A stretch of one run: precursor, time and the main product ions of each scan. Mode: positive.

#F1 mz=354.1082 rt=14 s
mz,intensity
127.0362,308
157.0328,163
161.0282,269
169.0352,330
173.0299,436
174.0483,298
183.0483,173
185.0293,261
187.0436,264
197.0307,199
203.0400,272
215.0374,207
245.0495,999
246.0526,290
247.0499,251
263.0642,607
265.0593,229
305.0740,286

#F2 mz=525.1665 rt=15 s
mz,intensity
174.0423,232
183.0501,699
184.0741,360
192.0583,318
245.0520,346
255.0738,398
263.0610,400
264.0761,604
305.0719,999
306.0767,217
336.0974,199
345.1064,275
347.0848,272
354.1064,679
365.0922,278
366.0949,209
381.0810,140
383.0984,167

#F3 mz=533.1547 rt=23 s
mz,intensity
182.0338,255
191.0386,316
200.0434,237
242.0556,55
254.0569,41
261.0294,76
263.0592,269
272.0651,327
279.0388,116
281.0699,185
321.0480,150
344.0855,95
353.0911,504
362.0954,999
363.0991,52
381.0733,44

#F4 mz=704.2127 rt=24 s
mz,intensity
145.0497,46
163.0600,132
272.0658,33
325.1120,49
353.0901,44
362.0963,298
365.1051,999
366.1082,55

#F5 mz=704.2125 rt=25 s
mz,intensity
145.0494,54
163.0600,151
325.1126,59
353.0911,54
362.0967,319
363.0980,33
365.1055,999
366.1096,63

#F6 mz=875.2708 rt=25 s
mz,intensity
353.0912,55
362.0970,999
363.0993,79
533.1544,106
533.6542,52

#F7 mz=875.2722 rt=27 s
mz,intensity
353.0909,43
362.0970,999
363.0989,79
533.1534,128
533.6589,51

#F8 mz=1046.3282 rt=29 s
mz,intensity
163.0616,47
325.1133,65
343.1265,32
362.0965,999
363.0992,63
365.1039,175
533.1533,461
533.6553,127
534.1567,74

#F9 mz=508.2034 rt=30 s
mz,intensity
103.0550,40
120.0810,999
121.0852,79
145.0488,44
149.0581,81
166.0858,660
167.0884,68
365.1085,119

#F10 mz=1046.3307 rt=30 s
mz,intensity
163.0612,44
325.1117,84
343.1266,39
362.0966,999
363.1017,84
365.1053,133
533.1538,379
533.6574,145
534.1570,68

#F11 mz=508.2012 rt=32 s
mz,intensity
103.0577,42
107.0531,38
120.0806,999
149.0597,69
163.0601,77
166.0863,530
204.0833,38
365.1050,221

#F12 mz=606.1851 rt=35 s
mz,intensity
99.0464,62
187.0151,52
191.0443,162
200.0421,118
209.0520,57
220.1219,59
263.0571,76
264.0710,278
272.0678,250
281.0688,128
321.0466,98
333.2123,54
353.0879,219
362.0948,999
363.0921,103
365.1038,72
397.0552,55
435.1252,82

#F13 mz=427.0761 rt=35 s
mz,intensity
114.0631,93
161.0148,148
170.9942,94
177.0061,172
178.0141,109
179.0235,246
189.0025,148
191.0232,105
191.0454,116
194.9987,141
201.0106,188
204.9975,121
213.0078,131
219.0162,99
237.0265,127
261.0270,389
279.0372,999
305.0676,99

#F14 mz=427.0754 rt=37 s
mz,intensity
134.9964,96
158.9942,76
161.0087,79
168.0060,82
170.9932,116
177.0069,86
201.0095,108
203.0174,85
207.0149,72
213.0034,67
219.0152,149
237.0281,192
261.0259,635
272.0705,64
279.0396,999
280.0413,72
297.0478,82
321.0486,86

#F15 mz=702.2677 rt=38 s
mz,intensity
127.0395,41
145.0486,139
163.0606,401
272.0661,64
281.0706,64
325.1130,183
326.1150,43
343.1230,57
353.0933,114
362.0967,999
363.1002,61
365.1049,159

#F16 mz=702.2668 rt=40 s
mz,intensity
91.0398,37
127.0382,41
145.0508,136
163.0594,366
263.0579,57
272.0654,128
281.0703,52
325.1135,163
343.1276,34
353.0923,131
362.0958,999
363.0975,87
365.1061,173

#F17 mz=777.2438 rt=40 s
mz,intensity
168.0653,57
264.0636,97
272.0651,93
273.0730,57
277.0016,136
295.0094,78
321.0497,60
353.0906,227
362.0962,999
363.0974,92
365.1095,201
379.0351,76
397.0353,184
433.0193,239
434.0208,68
434.0454,62
435.0164,244
435.1242,633

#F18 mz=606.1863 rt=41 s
mz,intensity
191.0499,84
200.0446,82
228.0522,74
246.0762,81
254.0564,72
261.0305,166
264.0640,91
280.0086,94
281.0727,173
283.0440,74
321.0567,100
344.0870,68
353.0916,97
354.0870,83
362.0958,999
363.0984,166
365.1064,116
435.1270,256

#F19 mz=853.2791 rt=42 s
mz,intensity
204.0841,165
321.0565,43
337.0218,32
350.1502,41
365.1080,110
366.1308,44
511.1636,999
512.1642,196
513.1841,48

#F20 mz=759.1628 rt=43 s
mz,intensity
126.0538,97
261.0299,179
279.0405,320
321.0475,659
333.0538,97
365.1034,107
417.0481,299
419.0550,145
435.0563,851
437.0622,179
483.1039,999
483.1876,96
484.1041,112
484.1313,126
485.1105,102
543.1288,108
603.1511,454
604.1551,168

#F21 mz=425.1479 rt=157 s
mz,intensity
108.0450,261
122.0687,145
123.0648,87
124.0375,184
124.0882,261
156.0129,222
186.0309,119
204.0454,999
238.1081,148
276.9389,92
279.0934,87
296.2863,79
302.0678,296
351.0375,136
363.0435,87
371.0691,171
373.9627,79
425.1472,872

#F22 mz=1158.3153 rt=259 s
mz,intensity
197.1285,306
199.1808,656
227.1765,999
340.2547,277
426.2303,364
454.3002,280
711.4010,316
729.4062,309
740.3668,296
784.9374,321
807.4588,251
824.4805,257
862.4783,460
863.4868,285
933.5197,259
1143.6514,677
1144.6561,295
1158.3169,386

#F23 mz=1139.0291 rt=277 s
mz,intensity
183.1494,999
185.1647,276
211.1450,474
213.1595,720
226.1194,470
252.1068,152
280.1716,144
310.2105,544
311.2185,215
325.1910,140
354.1786,408
355.1791,194
415.2547,191
423.2999,306
453.2459,557
552.3150,460
553.3173,170
862.4756,179

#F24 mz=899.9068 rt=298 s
mz,intensity
183.1483,628
198.1199,296
211.1445,284
217.1360,215
226.1173,999
227.1195,259
240.1001,207
245.1277,172
280.1653,170
305.1560,193
309.1606,167
323.1718,500
408.2642,162
452.2739,162
453.2571,221
469.2779,248
511.2829,223
624.3697,252

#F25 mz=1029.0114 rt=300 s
mz,intensity
138.0571,274
159.0905,164
183.1488,328
198.1191,159
211.1473,286
226.1190,999
227.1189,168
323.1739,184
339.2011,191
422.2426,171
436.2604,170
470.2399,224
507.2229,166
511.2946,174
624.3673,192
687.3857,186
687.8820,151
697.3634,160

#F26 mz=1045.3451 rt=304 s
mz,intensity
169.1339,164
183.1492,384
198.1244,130
211.1439,423
226.1184,999
226.1508,127
227.1002,113
309.1573,120
323.1709,171
325.1846,122
327.1668,136
354.1783,245
436.2521,167
453.2495,151
507.2257,107
511.2902,121
624.3744,205
905.4847,114

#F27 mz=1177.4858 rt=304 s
mz,intensity
110.0718,173
129.1005,107
136.0747,157
183.1473,336
211.1462,399
226.1181,999
227.1156,177
257.1267,114
323.1703,208
327.1651,162
341.1826,505
342.1817,139
436.2565,250
511.2828,135
598.3041,205
624.3713,120
887.4818,97
905.4919,111

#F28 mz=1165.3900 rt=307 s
mz,intensity
110.0719,216
183.1481,498
211.1431,714
226.1183,999
226.1525,229
257.1220,241
309.1539,254
323.1702,398
327.1659,211
354.1756,302
436.2551,547
440.2485,221
470.2372,228
511.2823,370
598.3007,344
624.3690,293
640.3793,289
1143.6470,276

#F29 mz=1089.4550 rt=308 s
mz,intensity
169.1006,160
169.1328,304
183.1490,432
198.1187,217
211.1418,287
212.1500,200
226.1180,999
243.1471,151
323.1728,333
339.1987,206
367.2338,152
410.2386,157
436.2574,442
453.2399,161
507.2198,161
578.3037,153
624.3668,169
636.3003,155

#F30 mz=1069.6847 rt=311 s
mz,intensity
169.1324,222
183.1509,341
198.1262,294
211.1457,550
226.1188,999
226.1557,203
240.0973,196
323.1710,373
327.1649,188
354.1767,223
426.2337,221
436.2520,313
511.2823,261
598.2981,194
624.3661,222
640.3796,185
862.4719,185
905.4828,224

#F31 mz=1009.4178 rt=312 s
mz,intensity
129.1041,203
183.1480,588
198.1254,185
211.1444,724
217.1329,195
226.1197,999
226.1566,261
268.1279,250
268.1692,366
323.1761,352
354.1790,193
409.2545,195
436.2508,246
453.2483,225
473.2399,210
511.2876,326
624.3813,221
862.4744,218

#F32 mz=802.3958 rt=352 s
mz,intensity
125.1318,30
220.0369,349
250.0415,46
268.0667,32
294.0671,34
328.9955,44
337.2742,999
338.2745,165
400.7381,31
430.1072,42
556.3066,75
562.8644,30
609.8629,31
618.0844,31

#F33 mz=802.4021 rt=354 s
mz,intensity
142.0283,37
220.0391,124
238.0601,48
250.0467,42
286.0705,100
337.2732,999
338.2761,177
422.5120,43
424.2282,37
430.1141,53
437.1929,42
466.1302,42
507.2789,38
510.9578,40
556.3011,94
621.5158,50
664.3796,36
706.0483,40

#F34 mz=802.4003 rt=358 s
mz,intensity
122.0598,60
152.0722,231
170.0802,83
188.0906,107
220.0416,112
221.0408,44
286.0633,43
294.0703,72
337.2725,999
338.2812,230
478.2969,114
538.2999,121
556.3041,748
557.3056,261
558.3151,48
586.3187,121
604.3253,113
766.3757,137

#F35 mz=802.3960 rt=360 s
mz,intensity
140.0693,176
152.0687,137
170.0813,68
188.0912,100
220.0333,142
294.0695,118
337.2759,999
338.2754,139
494.1041,58
538.2921,184
539.2895,139
556.3079,705
557.3052,238
586.3190,102
587.3118,109
604.3249,125
605.3442,59
767.3712,84

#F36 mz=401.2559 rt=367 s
mz,intensity
211.1009,113
229.1100,161
230.1121,35
247.1218,356
248.1271,75
249.1555,37
265.1320,999
266.1365,62
267.1329,34
283.1418,195

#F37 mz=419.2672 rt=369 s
mz,intensity
211.0988,76
229.1099,161
247.1219,641
248.1205,39
265.1317,999
265.1737,51
266.1340,84
283.1402,85
401.2635,53
419.2654,37

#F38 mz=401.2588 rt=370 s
mz,intensity
105.0322,60
131.9727,57
152.9855,65
199.0088,63
211.0985,155
229.0730,57
229.1128,247
246.0348,58
247.0829,88
247.1210,397
249.1532,102
265.1315,999
265.1916,64
283.1429,100
284.1445,55
309.1716,126
320.9601,57
393.9647,65

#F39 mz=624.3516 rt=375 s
mz,intensity
455.9861,31
475.9934,34
477.9859,42
540.0059,145
558.0142,44
622.0289,999

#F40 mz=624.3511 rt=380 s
mz,intensity
477.9884,62
540.0063,112
558.0166,42
622.0282,999

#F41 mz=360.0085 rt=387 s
mz,intensity
77.0484,56
138.9837,43
149.0123,117
163.0749,61
169.0184,44
179.0010,46
239.1293,91
257.1392,257
259.1527,43
259.1774,44
275.0883,42
275.1532,999
276.1501,88
285.9700,43
293.1638,279
296.1682,41
298.1599,44
311.1698,58

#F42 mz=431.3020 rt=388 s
mz,intensity
112.0301,80
131.0030,179
149.0114,380
167.0222,462
203.1104,423
212.1169,95
223.0499,999
225.0533,86
239.1325,167
257.1442,251
275.1528,793
293.1623,309
294.1942,246
313.1684,82
331.1789,668
332.1811,129
349.1898,577
350.1923,92

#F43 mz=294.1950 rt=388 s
mz,intensity
95.0879,102
96.0877,72
112.0328,91
112.9917,57
121.1003,49
131.0024,172
149.0121,256
157.0206,53
167.0224,679
188.1273,66
217.0066,52
223.0497,97
239.1315,204
257.1438,181
257.2111,78
275.1522,999
276.1536,123
277.1610,71

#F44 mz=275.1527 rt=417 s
mz,intensity
106.0897,13
128.9961,18
141.0304,17
171.0674,15
187.0634,26
189.0744,14
213.1424,12
223.1537,12
224.1570,13
233.1084,21
239.1331,186
239.1718,14
240.1368,30
241.1647,18
257.1417,371
258.1469,23
259.1725,30
275.1527,999

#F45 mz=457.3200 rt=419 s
mz,intensity
239.1320,117
257.1415,248
258.1448,45
275.1531,999
276.1555,139
277.1559,46
277.1876,63
293.1649,433
294.1630,34

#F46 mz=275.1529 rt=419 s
mz,intensity
83.0827,24
89.0816,23
104.9625,19
111.0042,26
149.0223,40
186.1091,22
191.0615,25
192.0516,19
215.0254,25
223.1489,21
228.1777,20
239.1344,145
240.1437,32
256.2604,20
257.1402,349
258.1398,29
259.1550,24
275.1522,999

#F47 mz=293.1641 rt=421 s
mz,intensity
84.9979,36
101.9419,36
193.0702,35
219.2200,31
239.1353,196
240.1382,38
257.1407,256
275.1534,999
276.1554,172
293.1641,627

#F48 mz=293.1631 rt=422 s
mz,intensity
98.9818,38
119.1407,43
133.1024,37
142.0590,37
148.9917,43
154.9989,37
174.1026,35
217.0534,38
217.0984,37
223.1558,35
239.1358,193
257.1419,277
258.1447,69
274.6949,34
275.1517,999
276.1556,235
277.1479,39
293.1650,641

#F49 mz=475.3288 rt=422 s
mz,intensity
174.9452,38
177.9844,38
239.1305,169
240.1390,45
256.8571,36
257.1417,257
275.1520,999
275.2014,30
276.1606,195
282.1530,31
282.7700,33
293.1641,420
294.1646,76
313.8372,31
315.0495,31
395.1168,50

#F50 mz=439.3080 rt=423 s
mz,intensity
134.9855,53
166.0330,55
187.0290,47
190.0828,67
239.1345,52
255.1389,65
257.1428,212
264.2683,52
272.9665,52
275.1528,999
276.1572,136
293.1677,240
294.1683,133
298.1696,64
353.1965,62
365.1464,48
419.1794,67
419.2699,64

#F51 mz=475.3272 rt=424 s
mz,intensity
239.1351,144
240.1413,54
257.1425,267
258.1451,51
259.8063,39
275.1514,999
276.1543,100
293.1619,390
294.1664,83
298.1810,39
311.1838,70
337.2849,32

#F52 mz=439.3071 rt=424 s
mz,intensity
162.9727,46
176.1425,45
192.9746,51
198.0468,45
233.0672,48
239.1321,147
257.1402,340
269.0294,55
272.0453,48
275.1544,999
276.1574,188
277.1547,59
291.1468,42
293.1613,345
307.1695,43
311.1692,53
343.1043,43
416.2395,61

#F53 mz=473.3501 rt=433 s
mz,intensity
131.0047,136
149.0118,263
167.0234,275
217.1272,621
223.0497,753
226.1365,122
267.1620,247
285.1755,192
285.2436,110
303.1836,999
304.1941,126
321.1939,313
322.2253,644
322.7281,228
359.2101,352
360.2149,104
377.2181,386
378.2249,114

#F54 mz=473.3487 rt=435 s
mz,intensity
130.9999,187
149.0114,288
167.0220,114
211.2109,78
217.1273,246
223.0494,497
224.0506,99
267.1632,164
285.1764,160
285.2407,218
303.1826,999
304.1812,161
321.1948,158
322.2245,366
323.2338,86
359.2099,397
377.2206,317
473.3463,322

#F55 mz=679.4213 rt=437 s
mz,intensity
104.1083,59
184.0758,180
267.1652,127
285.1709,86
286.1817,77
303.1841,999
321.1927,204
341.1964,251
359.2075,237
375.2419,61
377.2173,67
421.1432,61
431.0394,67
551.4084,81
569.4077,91
587.4194,65
622.0217,64
677.4056,70

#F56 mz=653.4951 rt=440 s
mz,intensity
94.0273,52
293.1253,54
323.2567,59
325.2360,999
326.2386,216
327.1681,52
327.2522,51
335.2382,50
337.1067,90
349.2372,65
351.2480,523
352.2626,224
357.2471,53
367.3169,63
423.0408,67
437.1371,55
622.0434,84
650.4554,59

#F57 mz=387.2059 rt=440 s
mz,intensity
112.9899,73
133.0369,56
149.0104,51
167.0321,54
190.1033,51
195.0042,57
203.0577,54
216.9783,61
231.1268,59
267.1646,91
273.1098,102
285.1755,191
286.1817,84
301.1717,57
303.1833,999
304.1917,98
335.1893,62
385.1586,61

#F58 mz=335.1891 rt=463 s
mz,intensity
131.0012,166
136.9854,124
140.9854,282
148.9739,93
149.0077,90
161.0121,92
165.0030,174
173.0046,93
174.9869,153
178.9781,244
183.0311,94
213.0164,110
245.1053,105
257.1043,98
317.1770,975
318.1822,112
331.1323,102
335.1905,999

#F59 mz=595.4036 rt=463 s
mz,intensity
314.2841,30
317.1788,753
318.1829,304
319.1536,49
335.1899,999
336.1930,201
337.1523,34
337.1975,36
353.1973,41

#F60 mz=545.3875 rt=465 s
mz,intensity
317.1781,675
318.1829,127
335.1904,999
336.1883,158
337.2024,55
353.1985,30

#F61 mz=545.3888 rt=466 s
mz,intensity
184.0785,50
237.0807,31
254.1136,50
258.0705,31
273.0290,32
283.1408,31
317.1788,702
318.1808,148
335.1918,999
336.1937,155
337.1884,50
353.2014,37
387.2497,35
453.0054,30
528.4825,47
543.1490,30

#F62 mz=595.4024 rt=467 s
mz,intensity
101.1020,61
125.0964,46
245.9801,60
296.0067,56
313.2769,182
317.1785,862
317.2439,47
318.1812,104
319.2178,44
320.1795,46
335.1895,999
336.1961,202
337.1941,48
339.2882,52
353.1919,54
441.7982,71
534.9811,44
592.3869,48

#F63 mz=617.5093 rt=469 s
mz,intensity
184.0728,643
268.9308,146
288.9344,156
291.2249,181
314.2863,175
339.2894,224
340.1748,148
377.1824,194
379.1804,163
393.9648,333
394.0992,158
413.9781,165
449.2126,173
455.9851,155
477.9852,300
539.9999,422
558.0278,159
617.5143,999

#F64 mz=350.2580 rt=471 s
mz,intensity
90.0171,66
95.0870,56
98.9818,64
112.0278,136
131.0039,199
148.9602,61
149.0132,342
167.0222,341
223.0466,226
224.0510,142
239.2368,133
295.1942,192
313.2065,237
313.2703,176
314.2108,78
331.2124,999
332.2245,113
333.2172,105

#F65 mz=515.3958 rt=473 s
mz,intensity
94.0679,90
112.0286,506
121.0326,108
131.0045,212
149.0099,86
167.0217,425
223.0500,747
231.1418,930
232.0794,83
295.1921,85
313.2057,337
331.2141,999
332.2158,116
349.2265,95
350.2589,435
351.2624,144
387.2434,369
405.2487,168

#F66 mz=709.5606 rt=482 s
mz,intensity
279.0438,56
353.2661,928
354.2666,163
355.2792,31
365.1210,30
379.2809,999
380.2826,233

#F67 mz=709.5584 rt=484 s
mz,intensity
87.0479,39
186.0774,38
226.9548,34
231.0271,34
279.0045,37
332.2464,36
335.1695,37
337.2060,97
353.2665,999
354.2742,207
365.1010,49
377.1524,71
379.2838,905
380.2902,231
381.2921,42
409.7395,34
506.4084,36
561.4762,36

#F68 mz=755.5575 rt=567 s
mz,intensity
184.0734,999
185.0788,35
203.1777,33
294.3117,33
361.2740,94
362.2765,62
363.2982,45
364.2957,42
389.2624,30
389.3044,35
392.2989,57
505.3393,48
611.5543,38

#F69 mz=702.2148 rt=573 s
mz,intensity
167.0547,119
184.0759,719
223.0643,529
224.0646,126
225.0441,258
281.0514,148
285.0107,365
299.0621,672
300.0653,158
355.0706,999
356.0711,381
357.0671,123
359.0280,546
360.0289,207
371.1013,263
373.0832,138
429.0891,157
430.0913,121

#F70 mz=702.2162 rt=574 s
mz,intensity
167.0550,204
184.0738,554
223.0649,462
225.0442,189
281.0532,132
285.0103,430
297.0849,86
299.0648,552
303.0222,125
341.0168,106
355.0707,999
356.0733,318
357.0725,148
359.0287,501
360.0290,141
371.1042,144
373.0882,106
429.0881,190

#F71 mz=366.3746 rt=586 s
mz,intensity
84.0882,584
103.1293,520
107.0855,999
109.1033,425
111.1159,544
114.0937,544
116.9853,525
121.1014,425
130.1221,534
144.1402,757
169.1035,633
181.1587,514
192.1111,460
209.1923,431
226.0994,539
264.3078,539
279.2762,445
284.3033,510

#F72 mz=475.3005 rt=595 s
mz,intensity
171.0281,65
172.0365,50
229.2873,94
251.0473,999
252.0503,126
253.0405,111
269.0619,59
307.1111,825
308.1153,142
337.2689,81
349.1610,62
363.1720,729
364.1709,228
393.1176,54
419.2314,155
427.2992,59
432.0486,53
473.3441,85

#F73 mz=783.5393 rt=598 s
mz,intensity
116.0745,89
117.0856,88
184.0737,999
203.1254,93
225.0615,101
233.1736,122
261.1682,152
301.0582,112
319.2095,106
357.0658,85
362.0299,79
417.2436,98
533.3297,82
591.3872,91
649.4066,92
723.4821,91
765.4795,113
781.1927,93

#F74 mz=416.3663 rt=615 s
mz,intensity
93.0693,36
137.0578,38
150.0670,176
151.0757,999
152.0817,213
175.1122,33
177.0942,68
191.1080,382
205.1237,33
416.3683,202

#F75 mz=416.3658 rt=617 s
mz,intensity
123.0801,31
135.0819,34
150.0676,183
151.0757,999
152.0802,106
164.0846,40
173.0936,33
177.0901,81
191.1069,225
192.1139,45
416.3653,175

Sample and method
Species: Homo sapiens
MS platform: maXis
Extract: methanol-water (4:1)
Clinical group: healthy
Material: breast milk
Method: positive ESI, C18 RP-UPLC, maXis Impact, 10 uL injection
